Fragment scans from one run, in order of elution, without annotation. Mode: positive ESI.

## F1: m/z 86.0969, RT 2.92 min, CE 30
strong (>30%): 69.0341
medium (5-30%): 56.0506 58.0659 68.0503

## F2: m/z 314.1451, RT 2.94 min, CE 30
strong (>30%): 137.0460
weak (<5%): 138.0507

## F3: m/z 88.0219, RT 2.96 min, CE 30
strong (>30%): 70.0661
medium (5-30%): 72.9986
weak (<5%): 56.0506 68.0503 69.0707

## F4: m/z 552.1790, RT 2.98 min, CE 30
strong (>30%): 152.0568
weak (<5%): 137.0460

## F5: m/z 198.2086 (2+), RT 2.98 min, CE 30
strong (>30%): 58.0659 74.0970 140.1438 256.2751
medium (5-30%): 81.0706 95.0862 100.0759 141.1469 143.1546 198.2087 257.2781 282.2890
weak (<5%): 55.0551 57.0708 69.0706 72.0451 111.1175 121.1009 123.1165 163.1483 205.7566 334.7943

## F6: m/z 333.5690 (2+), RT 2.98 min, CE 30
strong (>30%): 136.0621 302.0446
medium (5-30%): 97.0289 125.0712 216.0293 232.0835 301.0618 320.0535 338.0653 348.0663
weak (<5%): 71.5586 98.9844 108.0444 137.0658 178.0737 203.0816 204.0651 221.0921 284.0288 303.0434 330.0576 400.0229

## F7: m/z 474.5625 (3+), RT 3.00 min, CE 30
strong (>30%): 129.1017 185.0560 187.1078 203.0651 230.1509 231.0610 489.2636 546.7752 748.3806
medium (5-30%): 148.0597 239.2718 263.0851 343.3444 355.5156 446.6513 492.2228 620.2983

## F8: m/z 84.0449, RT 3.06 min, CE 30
strong (>30%): 84.0453
medium (5-30%): 56.0506
weak (<5%): 55.0551

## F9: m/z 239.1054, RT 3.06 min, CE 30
strong (>30%): 59.0501 105.0347 163.0750
medium (5-30%): 58.0659 72.0816 81.0713 95.0862 200.0929

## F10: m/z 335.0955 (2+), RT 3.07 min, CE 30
strong (>30%): 76.0224 84.0454 162.0215 179.0488 298.0862
medium (5-30%): 58.9959 116.0175 130.0508 136.0623 142.0322 156.0647 170.0271 205.0645 233.0593 245.0580 255.1079 259.0723 303.0484 316.0942 321.0556 344.0939 416.1089

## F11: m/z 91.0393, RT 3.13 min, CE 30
strong (>30%): 72.0817
medium (5-30%): 70.0661 72.9378 73.0845
weak (<5%): 55.9353 58.9959 65.0399 81.0713

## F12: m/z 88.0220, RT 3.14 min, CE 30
strong (>30%): 70.0661
medium (5-30%): 69.0707 72.9987
weak (<5%): 56.0506 68.0503

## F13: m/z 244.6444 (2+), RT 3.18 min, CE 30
strong (>30%): 86.0969 197.1278 246.1561 375.1985
medium (5-30%): 69.0706 70.0661 71.5110 74.0976 84.0453 100.9360 113.0350 129.0661 142.0322 157.1093 175.1202 226.1827 229.9292 247.1599 253.1675 265.5263 376.2000 391.5325

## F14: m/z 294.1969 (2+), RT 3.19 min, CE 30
strong (>30%): 84.0818 129.1022
medium (5-30%): 72.0816 147.1125 186.1237 228.1699 230.1377 258.1334 276.1426 277.1511 402.2708
weak (<5%): 70.7887 88.0401 101.1084 130.1056 132.1017 144.1015 149.0230 242.6849 303.2036 327.2379 403.2751

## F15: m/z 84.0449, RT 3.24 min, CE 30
strong (>30%): 84.0453
medium (5-30%): 56.0506
weak (<5%): 55.0551 56.9659

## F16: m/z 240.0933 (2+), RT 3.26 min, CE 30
strong (>30%): 84.0453 98.0964 144.1014 163.0751 179.0491 185.5756 208.5786
medium (5-30%): 59.0501 71.2051 76.0400 95.0862 103.0400 105.0337 130.0508 134.0615 136.0773 145.1059 157.0644 162.0216 217.0907 233.0593 286.1242

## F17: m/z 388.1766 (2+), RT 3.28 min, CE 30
strong (>30%): 176.0915 263.1460
medium (5-30%): 74.0606 86.0607 98.0606 110.0609 147.0770 158.0812 246.1202 600.2687 601.2603
weak (<5%): 85.0287 101.2203 117.6645 221.1233 234.5580 236.2089 247.1230 264.1488 390.5717 541.3471 620.4449

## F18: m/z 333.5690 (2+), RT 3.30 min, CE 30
strong (>30%): 136.0619 302.0403 320.0542
medium (5-30%): 71.4812 72.9342 76.1268 85.7547 86.4846 97.0290 98.9844 135.5400 167.3774 181.5797 204.0679 216.0298 232.0837 303.0434 330.0576 338.0659 348.0752 370.0075 427.4201

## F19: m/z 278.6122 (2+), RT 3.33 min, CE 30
strong (>30%): 84.0452 122.0711 130.0505 149.0228 223.0751 249.1360 251.0717
medium (5-30%): 51.2954 57.0708 62.0613 76.0400 93.0094 93.7919 123.8636 188.3765 205.5776 253.2057 283.1230 324.1496 325.1315 427.1771 539.8212

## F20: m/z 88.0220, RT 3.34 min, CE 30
strong (>30%): 70.0661
medium (5-30%): 72.9986
weak (<5%): 56.0506 68.0503 69.0706

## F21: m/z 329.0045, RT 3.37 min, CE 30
strong (>30%): 98.9844
medium (5-30%): 70.0661 116.0708 158.1189 174.9929 185.0924 196.0611 213.0883 283.0868
weak (<5%): 112.1129 167.0820 176.9901 186.0948 293.1122

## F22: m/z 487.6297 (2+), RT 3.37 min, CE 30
strong (>30%): 76.0223 84.0453 130.0507 136.0623 162.0216 177.0326 179.0493 189.0329 231.0443 233.0590 302.0440 355.0773
medium (5-30%): 71.7744 74.0069 112.0757 156.0666 235.0220 245.0580 282.5726 308.0890 348.0752 514.0526

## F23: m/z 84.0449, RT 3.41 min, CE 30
strong (>30%): 84.0453
medium (5-30%): 56.0506
weak (<5%): 55.0552 71.9524

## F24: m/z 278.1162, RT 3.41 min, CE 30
strong (>30%): 149.0228 215.0483 223.0759 235.1676 236.1710
medium (5-30%): 57.0708 96.0047 163.0396 173.1177 221.1171 250.7588

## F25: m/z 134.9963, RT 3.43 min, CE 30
strong (>30%): 84.9604 91.0550 95.0492 107.0492

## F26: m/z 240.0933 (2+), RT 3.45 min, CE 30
strong (>30%): 84.0454 98.0966 130.0492 144.1015 179.0492 185.5757 208.5787
medium (5-30%): 55.0551 59.0501 69.5687 76.0223 105.0347 134.0615 157.0644 162.0221 162.5730 163.0750 186.0780 217.0907 233.0584 286.1196 308.0890

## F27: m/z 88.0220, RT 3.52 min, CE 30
strong (>30%): 70.0661
medium (5-30%): 72.9987
weak (<5%): 56.0505 68.0503 69.0706

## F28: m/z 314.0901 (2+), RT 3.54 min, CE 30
strong (>30%): 84.0452 130.0506 231.0444
medium (5-30%): 76.0400 90.0555 91.0550 140.0165 144.0654 145.0611 177.0326 179.0491 191.0479 193.0651 235.0213 249.0353 265.0305 308.0888 322.1057 369.0912
weak (<5%): 213.1232 233.0593 271.0907

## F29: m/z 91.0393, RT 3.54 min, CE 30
strong (>30%): 72.0817
medium (5-30%): 70.0661 72.9378 73.0851
weak (<5%): 52.9621 58.0294 60.0451 65.0394 78.8865 81.0471 82.9118 87.0866

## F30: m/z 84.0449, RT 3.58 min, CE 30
strong (>30%): 84.0453
medium (5-30%): 56.0502
weak (<5%): 55.0552

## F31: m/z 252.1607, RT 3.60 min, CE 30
strong (>30%): 70.1207 97.7345 98.9844
medium (5-30%): 91.1458 94.5939 107.3606 146.9772

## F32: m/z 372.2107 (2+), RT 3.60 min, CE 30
strong (>30%): 60.0566 70.0662 175.1199 372.2111
medium (5-30%): 71.0862 112.0868 116.0706 117.0736 129.0550 157.1092 158.0921 183.1494 225.1700 357.2289 363.6962 364.1971 370.1696 474.2317 497.3165 552.2731 569.3007 587.3163

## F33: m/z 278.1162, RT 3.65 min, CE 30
strong (>30%): 57.0708 70.0661 130.0508 149.0230 235.1691 261.1852
medium (5-30%): 60.0076

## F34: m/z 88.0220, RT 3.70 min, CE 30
strong (>30%): 70.0661
medium (5-30%): 69.0707 72.9987
weak (<5%): 56.0506 68.0503

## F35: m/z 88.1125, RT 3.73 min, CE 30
strong (>30%): 70.0661
medium (5-30%): 72.9987
weak (<5%): 56.0502 60.0455 68.0503 69.0706 72.0451

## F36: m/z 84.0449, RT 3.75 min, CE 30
strong (>30%): 84.0453
medium (5-30%): 56.0506
weak (<5%): 55.0551

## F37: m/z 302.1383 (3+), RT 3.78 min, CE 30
strong (>30%): 84.0812 104.0532 110.0718 129.1021 148.0614 209.1028 216.1353
medium (5-30%): 72.9348 102.0551 116.0709 117.0736 130.1056 173.0917 181.1096 189.0872 192.0765 216.6001 292.1390 340.1448 343.0128 363.1841 845.1950

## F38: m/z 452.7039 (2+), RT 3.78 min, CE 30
strong (>30%): 84.0817 104.0532 110.0717 129.1020 148.0613 340.1433
medium (5-30%): 71.7762 102.0561 130.0508 175.0895 209.1028 216.1353 269.1077 322.1331 343.1514 351.6627 371.8165 427.1771 434.2217 444.1995 565.2630 689.3945

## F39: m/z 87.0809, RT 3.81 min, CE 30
strong (>30%): 69.0707 70.0662
medium (5-30%): 72.9987
weak (<5%): 56.0502 58.0659 63.9877 68.0503

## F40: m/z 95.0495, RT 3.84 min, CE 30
strong (>30%): 67.0551 95.0501
medium (5-30%): 53.0394 68.0503

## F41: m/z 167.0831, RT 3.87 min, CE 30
strong (>30%): 120.0810
medium (5-30%): 121.0844
weak (<5%): 131.0495

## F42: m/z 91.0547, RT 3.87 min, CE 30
strong (>30%): 72.0817 91.0550
medium (5-30%): 65.0394
weak (<5%): 69.0624 70.0661 72.9378 73.0845

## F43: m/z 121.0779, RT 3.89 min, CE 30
strong (>30%): 103.0549
medium (5-30%): 91.0550 93.0704 104.0584

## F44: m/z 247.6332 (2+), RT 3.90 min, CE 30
strong (>30%): 120.0811 129.1024
medium (5-30%): 72.0816 84.0811 98.0965 118.0871 213.0966 230.1211 240.1342 347.1961
weak (<5%): 58.6583 75.2160 90.0555 102.0551 162.0940 167.0882 188.1119 358.5034 365.2013 407.8610 440.3182 448.6006

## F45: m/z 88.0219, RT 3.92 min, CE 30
strong (>30%): 70.0661
medium (5-30%): 69.0706 72.9986
weak (<5%): 56.0505 68.0503

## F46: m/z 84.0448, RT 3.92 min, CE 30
strong (>30%): 84.0453
medium (5-30%): 56.0506
weak (<5%): 55.0551

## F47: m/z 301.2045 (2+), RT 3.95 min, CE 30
strong (>30%): 129.1023
medium (5-30%): 72.0816 84.0812 90.0555 186.1237 228.1698 256.1663 264.1813 317.2165 416.2941
weak (<5%): 56.9536 57.0708 107.9518 120.0811 141.1024 156.0759 169.0973 172.5014 183.1494 242.6849 274.0140 327.2379

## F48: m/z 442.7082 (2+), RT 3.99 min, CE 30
strong (>30%): 84.0811 110.0716
medium (5-30%): 70.0661 129.1023 190.9879 213.0878 267.1092 285.1156 328.1155 398.2003 417.6589 600.2966 682.0713 688.2457 745.3607 756.3073
weak (<5%): 62.1835 69.1709 71.3410 72.9342 82.0655 132.6854

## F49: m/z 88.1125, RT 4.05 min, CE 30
strong (>30%): 70.0661
medium (5-30%): 72.9987
weak (<5%): 56.0504 68.0503 69.0706 71.0697 72.0454

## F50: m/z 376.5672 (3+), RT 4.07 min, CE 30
strong (>30%): 84.0811 86.0969 129.1022 143.1187 358.7030 716.3999
medium (5-30%): 171.1130 183.1494 299.2075 308.1813 349.7007 359.2042 359.7103 404.2601 532.3255 619.3498 620.3569 717.4172
weak (<5%): 130.1056 281.1945 699.3730 718.3997

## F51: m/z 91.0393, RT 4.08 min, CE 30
strong (>30%): 72.0817
medium (5-30%): 59.0308 70.0656 72.9378 73.0851
weak (<5%): 60.0451 65.0394

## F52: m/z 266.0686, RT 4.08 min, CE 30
strong (>30%): 122.0274 148.0424 166.0541 176.0382 194.0479
medium (5-30%): 72.0816 74.0245 75.0270 76.0223 90.0377 130.0508 167.0575 201.1247
weak (<5%): 55.0551 57.0708 81.0706 95.0862 160.0620 162.0588 202.1270

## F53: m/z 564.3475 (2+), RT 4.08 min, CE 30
strong (>30%): 129.1022 716.4001 886.5100
medium (5-30%): 84.0813 86.0969 130.1056 210.1246 228.1344 242.1871 299.2073 313.2246 327.2034 358.7030 384.2939 507.8092 615.3608 699.3745 717.4009 815.4777 816.4678 887.5139
weak (<5%): 785.4512

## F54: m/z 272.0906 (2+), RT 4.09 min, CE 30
strong (>30%): 69.6635 84.0455 119.0495 123.0439 147.0447 162.0914 165.0542 179.0489 208.0968 232.0733 233.0589
medium (5-30%): 76.0224 95.0501 97.7345 130.0508 159.5715 161.0965 166.0585 189.0329 215.0483 304.0969 308.0941

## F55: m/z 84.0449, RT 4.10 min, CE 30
strong (>30%): 84.0453
medium (5-30%): 56.0506
weak (<5%): 55.0552 71.9524

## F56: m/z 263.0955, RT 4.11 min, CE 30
strong (>30%): 263.0973
weak (<5%): 69.8043

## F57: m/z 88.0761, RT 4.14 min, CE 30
strong (>30%): 88.0761
medium (5-30%): 70.0661
weak (<5%): 56.0502 69.0706 72.9987

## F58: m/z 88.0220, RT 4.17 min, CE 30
strong (>30%): 70.0661
medium (5-30%): 69.0706 72.9987
weak (<5%): 56.0506 68.0503

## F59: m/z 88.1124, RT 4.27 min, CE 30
strong (>30%): 70.0661
medium (5-30%): 72.9986
weak (<5%): 56.0505 68.0503 69.0706 71.0691 72.0451

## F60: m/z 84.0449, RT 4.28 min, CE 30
strong (>30%): 84.0453
medium (5-30%): 56.0506
weak (<5%): 55.0551 56.9655

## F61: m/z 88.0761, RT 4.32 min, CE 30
strong (>30%): 88.0761
medium (5-30%): 70.0661
weak (<5%): 56.0506 68.0503 69.0706 72.9987

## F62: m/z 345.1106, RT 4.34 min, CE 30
strong (>30%): 146.0970 192.1011 299.1086
medium (5-30%): 228.0679 300.1079
weak (<5%): 84.0358 86.0977 98.9844 116.0709 147.1007 193.1058

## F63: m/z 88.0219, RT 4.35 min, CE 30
strong (>30%): 70.0661
medium (5-30%): 69.0706 72.9987
weak (<5%): 56.0501 68.0503

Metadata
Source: Homo sapiens
Mass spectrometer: Agilent 6545 QTOF
Run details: material: breast cancer cells; strain: MDA-MB-231; extract: 80% methanol; genotype: control (empty vector); chromatography: Reversed phase; Agilent InfityLab Poroshell 120 SB-C18 (100 x 2.1mm, 2.7um)
Data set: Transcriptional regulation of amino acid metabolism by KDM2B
